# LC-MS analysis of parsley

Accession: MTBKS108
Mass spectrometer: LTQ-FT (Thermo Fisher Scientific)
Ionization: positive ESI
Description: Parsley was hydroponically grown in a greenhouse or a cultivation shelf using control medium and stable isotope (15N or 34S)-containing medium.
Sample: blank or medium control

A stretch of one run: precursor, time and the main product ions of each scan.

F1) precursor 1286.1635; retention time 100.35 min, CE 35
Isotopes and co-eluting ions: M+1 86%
strong (>30%): 1269.1625 1006.1930 975.9982 1033.7899 1244.1179
medium (5-30%): 856.1821 1003.7834 962.0864 830.3948 1240.7393 801.7400 1221.1456 980.0754 1151.1216 1226.3315 369.2965 582.5297 859.2837 972.7760 1176.8622 1251.6483 975.1229

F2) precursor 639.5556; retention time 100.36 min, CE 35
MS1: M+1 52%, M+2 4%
strong (>30%): 389.2383 621.5400 622.5538 406.9329
medium (5-30%): 371.1241 611.5928 594.6658 390.3427 387.1304 282.2800 623.4276 369.2418 406.3011 612.6485 429.8525 407.9761 595.5748 205.0166 249.2350 372.2686
weak (<5%): 313.1636 405.2863

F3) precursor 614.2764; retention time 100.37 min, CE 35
strong (>30%): 596.3555 595.4570 597.4306 567.4493
medium (5-30%): 568.4272 525.5595 569.5211 577.7742 331.1522 555.5709 509.6716 341.2370 415.2202 287.1740 253.0095 283.3054 581.8665 221.1404 255.1347 432.2868 538.5688 553.5807

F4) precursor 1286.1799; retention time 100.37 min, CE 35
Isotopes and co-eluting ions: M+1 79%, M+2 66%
strong (>30%): 1241.1042 971.5872 1267.6332 1003.4866 960.7294 632.2568 805.2631 1097.8132 1214.6433 1167.9386 589.8301
medium (5-30%): 1179.1942 1004.1298 796.6027 1237.1271 920.4722 989.8484 1242.4512 885.7695 1069.5967 1051.4276 1165.3313

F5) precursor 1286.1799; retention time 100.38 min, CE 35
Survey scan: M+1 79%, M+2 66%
strong (>30%): 1005.9117 1050.0310 915.2214
medium (5-30%): 1230.3157 1074.2418 801.9326 1228.1793 745.2260 829.9800 738.6432 1259.9792 504.5797 1268.6133 1004.0531 1239.6937 442.2903 1281.9429 1092.0232 1210.3499 996.7169 957.0435 1249.6677

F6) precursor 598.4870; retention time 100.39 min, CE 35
strong (>30%): 580.4740 579.6547 553.4249 552.6426
medium (5-30%): 581.4559 551.4590 567.2939 371.2776 314.9217 562.6709 561.4261 570.2701 534.4997 516.1158 267.8834 227.2368 566.4540 526.8383 570.9341 433.2855 345.3905 539.2228

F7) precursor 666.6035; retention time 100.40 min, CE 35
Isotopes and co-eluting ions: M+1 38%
strong (>30%): 649.7232 648.7704
medium (5-30%): 311.2807 451.5532 623.2130 621.5724 467.3085 429.2980 611.7808 324.6568 625.5866 555.6191 510.8964 609.5208 469.6536 245.2169 631.9130 457.5233 640.8845 389.3716 341.6632 595.8148

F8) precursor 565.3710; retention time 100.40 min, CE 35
strong (>30%): 253.1172 309.3755 547.5809 310.3856
medium (5-30%): 327.3466 546.7080 548.4865 298.8630 254.1910 505.3710
weak (<5%): 237.1528 210.9349 533.3940 311.3859 527.5462 351.3234 529.4734 295.2001 519.6531 238.0112 518.5720 528.6425

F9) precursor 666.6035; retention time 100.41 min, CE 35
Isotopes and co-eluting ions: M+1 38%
strong (>30%): 650.5617 393.7023 622.8587
medium (5-30%): 632.6459 639.5947 649.6115 626.6142 651.3151 640.4421 594.5623 608.4229 331.2593 387.1093 623.6223 496.5624 435.2800 412.1905 578.7615 611.6816 271.2866 541.2465 458.8741

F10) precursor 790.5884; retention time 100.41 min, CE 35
strong (>30%): 591.5049 773.1125 773.8720 774.4751
medium (5-30%): 503.5354 539.7375 458.8762 595.5438 484.9261 396.9149 744.8154 715.4335 465.8417 701.9372 599.8218 315.1571 541.3176 353.2318 287.3273 703.6795 479.3911 665.3842

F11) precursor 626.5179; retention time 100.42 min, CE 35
strong (>30%): 373.2016 390.9677 608.5090 609.2807
medium (5-30%): 607.5842 581.4286 374.3813 392.1075 580.3588 567.6099 389.3774 563.4995 370.8533 414.1076
weak (<5%): 545.4005 594.3588 315.1970 243.0016 585.1210 417.2296 526.4044 583.5971

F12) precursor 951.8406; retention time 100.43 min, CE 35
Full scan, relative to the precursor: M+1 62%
strong (>30%): 936.0437
medium (5-30%): 935.1682 697.5453 431.1265 701.5117 447.2155 933.7823 433.2247 311.1246
weak (<5%): 924.0432 698.9529 932.6747 910.9464 702.3895 626.8342 909.8392 906.0071 669.9393 919.6329 653.7703 700.6326 925.1354

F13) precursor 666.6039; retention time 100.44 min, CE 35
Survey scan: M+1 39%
strong (>30%): 649.6651 648.7672 311.3627 415.3538
medium (5-30%): 625.7572 457.3894 332.3967 608.6816 650.4775 336.3380 525.3160 524.4372 631.5944 606.3502 621.3921 635.4780 609.6551 479.6700 448.9380 607.9962 643.0320 472.3337

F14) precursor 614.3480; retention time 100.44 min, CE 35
strong (>30%): 595.7818 596.5773 567.6307 597.4606 568.5073
medium (5-30%): 509.2802 415.2523 464.1353 577.5261 578.8481 335.3631 361.3037 550.4799 283.2737 309.2191 461.9166 581.8388 582.5347 339.6651 569.7017 530.6783 404.1855

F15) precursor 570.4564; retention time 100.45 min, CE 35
strong (>30%): 553.3373 552.4759 551.6231 524.2758
medium (5-30%): 371.4113 534.9667 538.2625 506.3730 370.7155 316.2897 542.7227 513.1716 510.5629 520.6636 342.2699 550.8226 404.4849 430.3568 327.2336 381.2679 301.3442 523.0894

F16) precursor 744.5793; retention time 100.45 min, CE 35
strong (>30%): 726.9592 685.9123 683.7931 526.0508 684.6028 433.3611 522.7164
medium (5-30%): 492.4617 583.6706 573.5673 625.9000 535.0836 375.1366 637.2676 626.6141 561.5013 596.5660 715.9937 700.0187 391.3602 528.6366 415.4695

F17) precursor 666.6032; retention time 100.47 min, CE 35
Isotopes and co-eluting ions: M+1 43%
strong (>30%): 648.7040 647.8157 336.3707 649.6457 620.6827
medium (5-30%): 604.7057 311.0374 372.8515 319.3412 651.4930 498.2465 603.4291 607.5203 381.1324 630.7612 579.5145 610.6057 617.8505 595.5031 553.2097 624.8833 399.7131

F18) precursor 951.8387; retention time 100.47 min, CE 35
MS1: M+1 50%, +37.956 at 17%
strong (>30%): 935.9739 935.0771
medium (5-30%): 697.5944 431.0419 683.0164 933.9821 701.5496 669.7551 932.9335 449.5283 905.0101
weak (<5%): 638.5004 523.4779 433.1548 447.0558 865.5726 683.9514 908.7783 309.2140 919.4055 809.1013 535.2853

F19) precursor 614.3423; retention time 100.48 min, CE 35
strong (>30%): 596.3710 595.4003 567.6221 597.3646 568.4836
medium (5-30%): 585.2873 582.4471 284.3507 577.6793 550.2320 415.3205 525.1943 237.1848 306.7075 256.2651 463.6893 509.5701 255.1398 322.6920 470.4007 586.0026 371.1614

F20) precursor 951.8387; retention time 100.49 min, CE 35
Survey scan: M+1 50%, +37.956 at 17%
strong (>30%): 935.8333
medium (5-30%): 697.6637 936.9328 951.8412 431.2009 701.4894
weak (<5%): 683.4271 933.8860 449.3620 432.3014 698.6226 447.1737 893.9731

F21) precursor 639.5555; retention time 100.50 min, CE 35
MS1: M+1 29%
strong (>30%): 621.5198 389.2364
medium (5-30%): 620.8309 406.9260 371.2794 611.5571 312.9772 369.3244 593.0167 387.3691 575.3564
weak (<5%): 622.4574 254.9940 372.9165 429.9716 607.1786 553.4518 593.7191 283.3006 620.0893 219.1105 253.1480

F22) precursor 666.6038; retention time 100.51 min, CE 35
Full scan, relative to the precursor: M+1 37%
strong (>30%): 648.8580 648.2160 296.3584 621.6645 610.5573 630.6418 549.8508
medium (5-30%): 608.6376 332.0916 424.0700 594.8044 620.4982 261.2182 483.7984 649.8987 395.1456 604.6210 506.1844 194.9992 591.8056 609.9485 579.7894

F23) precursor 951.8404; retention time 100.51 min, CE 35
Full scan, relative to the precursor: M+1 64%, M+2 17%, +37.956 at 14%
strong (>30%): 935.8934 935.2298 697.6002 934.1851
medium (5-30%): 431.0966 933.2720 683.5319 669.7107 905.5054 755.7861 891.8033 701.5788 906.4278 942.6387 893.9416 700.8805 639.8560 448.8447 447.2703 764.6879 939.9067 909.9229

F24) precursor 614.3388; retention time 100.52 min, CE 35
strong (>30%): 596.4332 595.6185 567.5477 307.2697
medium (5-30%): 568.4647 597.3475 415.2014 509.5593 579.0446 308.9987 581.9391 577.8644 331.3007 532.2904 464.4611 457.6670 555.5083 385.3918 220.9647 447.8033 283.1648 556.3209

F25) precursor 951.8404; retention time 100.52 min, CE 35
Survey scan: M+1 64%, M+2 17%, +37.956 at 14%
strong (>30%): 935.8152
medium (5-30%): 697.5941 431.2253 936.8855 701.5574
weak (<5%): 683.1503 671.4075 893.8912 698.7025 451.3654 449.2358 447.1733

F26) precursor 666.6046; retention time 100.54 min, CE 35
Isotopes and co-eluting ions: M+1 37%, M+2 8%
strong (>30%): 648.5511 512.9228
medium (5-30%): 608.9743 649.8036 516.7726 336.2874 436.4150 397.9932 415.7236 324.3539 472.4744 350.2977 633.9927 296.2244 636.8659 273.0900 638.8780 560.6465 593.6113 503.2556 488.7465 568.2780

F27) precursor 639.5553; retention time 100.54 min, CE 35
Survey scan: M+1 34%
strong (>30%): 621.4849 389.2925
medium (5-30%): 406.9861 611.5637 371.1979 620.6080 313.1476 387.2996 593.1666 369.3110
weak (<5%): 622.6094 429.8339 254.9963 249.1570 594.1053 425.4202 553.5709 373.3520 406.0665 190.9640 607.4193 314.3080

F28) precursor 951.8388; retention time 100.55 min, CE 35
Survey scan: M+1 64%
strong (>30%): 935.9272 936.8886
medium (5-30%): 697.6901 701.5143 431.3105 935.2583 683.3160 447.2169 698.7911
weak (<5%): 933.6985 449.0542 681.3494 671.7756 433.1907 831.5582 432.3234

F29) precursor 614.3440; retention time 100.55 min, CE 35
strong (>30%): 596.4194 595.4725 567.4703 568.4601
medium (5-30%): 597.3475 509.7112 557.9311 553.5654 335.3917 582.3690 415.4239 577.4078 287.2373 550.5820 353.3556 283.2438 294.9789 463.9423
weak (<5%): 537.7593 578.5355 243.2523 359.3158

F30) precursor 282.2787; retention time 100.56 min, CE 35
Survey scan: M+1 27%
strong (>30%): 265.2625 247.2383
medium (5-30%): 163.1989 149.1125 177.1202 134.9859 95.0426
weak (<5%): 226.2511 191.1835 137.0334 170.1324 264.3313 109.0224 198.1794 120.9812 142.1104 212.2365 128.1136 151.0937 97.0784 114.1056 111.1015

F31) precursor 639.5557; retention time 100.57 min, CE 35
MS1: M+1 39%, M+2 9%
strong (>30%): 621.5414 389.2623 407.0733 620.7996
medium (5-30%): 611.5722 371.2546 406.4414 369.2699 387.1979 429.7572 622.5832 313.0001
weak (<5%): 254.8873 593.4581 607.4428 553.5197 592.7949 341.3722 189.1125 603.5132 373.2939 513.1819

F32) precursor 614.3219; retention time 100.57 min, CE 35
strong (>30%): 596.3393 595.4451 567.5458 597.4404
medium (5-30%): 415.2336 568.5445 307.3564 509.6185 553.2114 532.4492 510.4844 284.0330 581.7298 577.4879 407.1498 570.0208 282.8710 432.1324 417.1874 388.9391 555.4925 572.3965

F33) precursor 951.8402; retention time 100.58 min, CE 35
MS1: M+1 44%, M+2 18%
strong (>30%): 936.9063
medium (5-30%): 698.6515 936.2583 937.9529 432.2647 431.1165 934.8830 697.6795 701.8141 702.5568 684.4278 433.3575 653.7686
weak (<5%): 449.7327 907.6535 699.5792 909.3636 447.1057 685.4513 682.1819

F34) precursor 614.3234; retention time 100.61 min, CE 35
strong (>30%): 596.4616 595.6658 568.3519 567.4258 597.3169 415.2216
medium (5-30%): 555.0251 553.4490 555.7443 509.5629 287.0638 467.4675 577.4164 323.1802 520.1103 578.5298 540.4816 331.3793 585.7318 565.7363 582.4092 539.3596

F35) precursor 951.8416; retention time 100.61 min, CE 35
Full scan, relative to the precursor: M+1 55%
strong (>30%): 936.9478
medium (5-30%): 936.2974 698.6286 697.6384 937.9294 702.4677 432.3756 701.4005
weak (<5%): 934.9553 893.6663 684.3705 699.7849 671.6324 433.3397 653.8339 641.6125 672.7811 449.2251 430.7103 450.1988

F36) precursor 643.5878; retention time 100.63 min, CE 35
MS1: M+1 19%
strong (>30%): 625.5142 415.2798 624.7393
medium (5-30%): 433.0922 287.0376 597.4107 389.3512 611.5875 626.3816 596.7889 336.9052 598.1964 614.5862 567.2235 309.1776 283.2354 331.2991 391.2567 327.2031 416.3113 221.0394 490.8206

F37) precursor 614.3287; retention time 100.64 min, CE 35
strong (>30%): 415.3266 597.3165 595.5549 596.4429
medium (5-30%): 568.4210 567.7267 509.4085 582.3526 553.4374 578.5981 221.0852 464.0593 227.1928 265.2480
weak (<5%): 434.3611 308.8250 569.1545 287.0656 579.4997 177.1591 371.2642 327.1935

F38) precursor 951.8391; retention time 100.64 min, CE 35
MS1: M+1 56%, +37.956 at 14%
strong (>30%): 936.8959
medium (5-30%): 698.7213 937.9685 702.4457 935.8262 431.2023 697.6779
weak (<5%): 432.2480 934.8630 671.7824 450.3101 449.2885 684.5637 653.6324 451.3444 699.6977 893.4401 701.1995 672.9118 931.9489

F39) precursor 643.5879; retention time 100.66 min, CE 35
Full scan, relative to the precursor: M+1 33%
strong (>30%): 625.3264 415.2362 335.3922 597.3727 624.5745
medium (5-30%): 626.4316 433.0759 220.9845 416.2723 287.0922 611.2903 561.6133 283.3357 614.5130 584.6877 371.1998 509.6561 331.3544 314.7462 373.3118 596.3000 389.2621

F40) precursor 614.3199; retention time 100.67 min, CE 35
strong (>30%): 415.3068 597.3508 596.3765
medium (5-30%): 595.4645 567.6154 568.4304 578.8546
weak (<5%): 577.7331 309.0876 521.1179 327.2057 371.3579 569.3679 550.6049 549.8992 367.1445 509.4658 331.3187 353.3930 463.3133 282.3163 397.2896

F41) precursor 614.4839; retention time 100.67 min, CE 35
strong (>30%): 415.2645 597.3316
medium (5-30%): 596.3698 595.6490 567.5375
weak (<5%): 265.0798 371.3091 568.4218 221.1977 327.2950 309.2135 176.9197 569.6711 564.7179 307.3608 577.5242 578.3777

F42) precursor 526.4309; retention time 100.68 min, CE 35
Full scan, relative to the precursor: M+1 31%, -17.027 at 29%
strong (>30%): 509.3880 508.5827 507.8244 480.3549
medium (5-30%): 470.7308 327.2982 498.4771 483.2880 465.5511 481.1538 318.1735 491.0333 199.1577 383.2503 237.2870 187.1315 381.4290 374.1538 333.0502 273.9648 265.2808 494.5465

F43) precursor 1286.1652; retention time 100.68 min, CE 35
strong (>30%): 1286.1675
medium (5-30%): 857.3287 916.2213 1267.9307 1113.6345 957.6594 1225.5312 1268.5900 1280.4653 1266.9850 1006.1556 931.9614 1170.1663 683.5660 666.8600 573.5223
weak (<5%): 1197.8447 1265.7344 654.8195 799.4161 871.2289 824.7760

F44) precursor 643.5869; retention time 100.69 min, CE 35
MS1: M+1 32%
strong (>30%): 625.4214 415.2853
medium (5-30%): 624.6387 597.4017 596.7457 416.4120 312.2507 433.1779 626.5533 389.4332 287.2629 611.3013 331.3101 327.2396 322.9734 220.8861 265.2086 583.5784 579.4760 598.6902 614.7237 391.3306

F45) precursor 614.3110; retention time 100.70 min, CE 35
strong (>30%): 596.3390 595.4926 415.3328 597.4429 567.6373
medium (5-30%): 568.4504 509.5543 283.3157 550.8094 285.3030 532.6010 371.3762 582.6266 331.8520 287.1454 539.3470 570.5389 422.4016 464.3076 451.5134 578.5596 566.2051

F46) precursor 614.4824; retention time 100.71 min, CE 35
strong (>30%): 415.2563 597.4594 595.8984
medium (5-30%): 596.7169 568.4693 567.5194 509.4921 371.2823 327.2474
weak (<5%): 309.2924 527.5403 554.7801 265.1372 221.0208 256.2875 578.5107 569.4996 411.4438 353.2625 521.4934 287.1276 445.4856

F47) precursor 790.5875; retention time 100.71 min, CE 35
strong (>30%): 591.4540
medium (5-30%): 771.6784 772.9534 773.5943 547.3555 509.5899 743.8868 309.3323 701.8281 352.9478 477.7399 397.2980 655.2778 482.3992
weak (<5%): 595.5801 420.2776 685.5679 536.7474 761.7104 744.8734 594.3693 635.3495

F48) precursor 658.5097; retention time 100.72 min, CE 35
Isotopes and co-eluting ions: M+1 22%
strong (>30%): 639.8049 327.3706 640.6945 611.6467
medium (5-30%): 405.2809 612.4023 567.5836 641.7791 601.6458 599.8949 490.1397 383.2712 633.8425 323.7717 474.8299 345.3905 613.6735 545.9953 401.4222 376.4249 400.4723 467.5711

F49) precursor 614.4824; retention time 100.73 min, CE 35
strong (>30%): 415.2442
medium (5-30%): 597.3455 596.4323 568.4973 595.4404
weak (<5%): 221.1606 327.1967 567.6137 371.2553 309.2725 177.1574 569.6366 578.2851 521.2618 265.1224 287.0611

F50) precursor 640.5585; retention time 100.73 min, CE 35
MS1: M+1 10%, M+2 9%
strong (>30%): 621.6155 389.3553 622.4512 406.9448 611.6045
medium (5-30%): 371.3710 594.6708 623.4600 387.2151 282.3215 390.3466 612.5288 369.3683 407.9423 406.3250 595.5273 372.2349 429.9923 249.2777 313.1949 204.9612 283.3258

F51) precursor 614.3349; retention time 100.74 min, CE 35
strong (>30%): 415.3451 597.2702
medium (5-30%): 595.5258 567.6424 596.2587 327.3265 568.4260
weak (<5%): 309.1917 265.2202 397.2906 569.3763 221.1058 553.3648 371.2822 307.3253

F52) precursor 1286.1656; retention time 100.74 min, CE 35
strong (>30%): 1005.3988 1006.0159 581.3972 1007.9445 1034.4951 1228.2496 1201.5457 991.3042 1092.0386 904.0244 1113.7957 914.7255 1250.5610 1099.2983 759.5531 883.2751
medium (5-30%): 884.1888 975.9390 1119.5460 1274.9137 929.4236 1032.2576

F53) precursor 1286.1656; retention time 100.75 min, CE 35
strong (>30%): 638.8123 1245.1881 1031.5016 579.3418 1225.0334 1227.2119 1034.6572 1254.2194 588.7531 824.5861 1249.7346 1235.8711 1246.2876 607.5086 1223.4753 567.5272
medium (5-30%): 509.3900 565.3181 1242.0061 1115.3608 764.6964 874.0402

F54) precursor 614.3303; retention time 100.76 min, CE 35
strong (>30%): 415.3068 596.3470 595.4240 597.4766
medium (5-30%): 567.5912 568.5761 307.3138 550.5160 283.2960 371.1166 309.2966 581.5870 582.3946 553.6562 359.0858
weak (<5%): 288.1408 264.9681 382.3206 509.5618 483.2141 219.0789 315.0571

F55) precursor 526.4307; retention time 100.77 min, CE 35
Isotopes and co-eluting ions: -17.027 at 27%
strong (>30%): 509.5055 508.8734 327.3193
medium (5-30%): 463.3860 507.7573 480.4199 490.9671
weak (<5%): 221.0615 494.2832 315.2452 477.3766 495.3774 481.3353 177.0942 427.3917 309.2123 465.3749 468.5568 329.2427

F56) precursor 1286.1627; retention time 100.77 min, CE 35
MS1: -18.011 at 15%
strong (>30%): 1224.9105 1111.0707 1267.9071 1033.4414 1112.4564
medium (5-30%): 843.9404 1242.9923 1228.3716 1166.3950 919.7327 857.7234 897.8685 1005.0956 1180.1792 1004.1499 1228.9965 1007.1536 741.6741 1269.2930 743.7078 1242.3687 1213.2620

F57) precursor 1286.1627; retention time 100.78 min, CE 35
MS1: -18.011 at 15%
strong (>30%): 1091.7599 1006.1128 828.7687 1034.0315 1005.4904 917.8624 823.4282 1228.1316 801.5686 1239.2556 684.7981 701.6094 1133.9226 1284.0941 824.5992 1225.8083 991.8093 860.0350 1022.9135 1134.5846 1077.8687
medium (5-30%): 1241.2939

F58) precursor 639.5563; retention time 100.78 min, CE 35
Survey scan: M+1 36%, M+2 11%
strong (>30%): 621.5868 389.2448 622.5750 406.8864 594.6168 611.5276 371.4048
medium (5-30%): 390.3892 369.3737 387.1580 429.9753 408.0833 612.5607 623.5705 249.0996 595.4742
weak (<5%): 283.2658 467.6644 277.1930 187.0966 391.3035 315.0786

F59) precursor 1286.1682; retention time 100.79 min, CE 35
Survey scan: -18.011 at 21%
strong (>30%): 1005.8649 1046.2402 1064.1451 1267.3147 1200.1636 917.7347 1269.1080
medium (5-30%): 1112.3463 660.6532 975.9496 1248.6451 1241.0746 939.2427 1246.7635 515.6754 1214.8983 1178.3658 873.8188 1007.8057 743.8250 1268.1750 1184.5424

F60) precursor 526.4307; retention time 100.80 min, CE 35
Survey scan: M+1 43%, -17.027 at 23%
strong (>30%): 509.4513 480.1061 508.4792
medium (5-30%): 413.2108 327.2030 506.8471 507.8060 466.3518 451.6639 255.2796 498.9252 403.8832 399.4827 428.1424 468.4725 432.2531 455.1648 480.8295 271.0692 418.6794 467.2461 484.5013
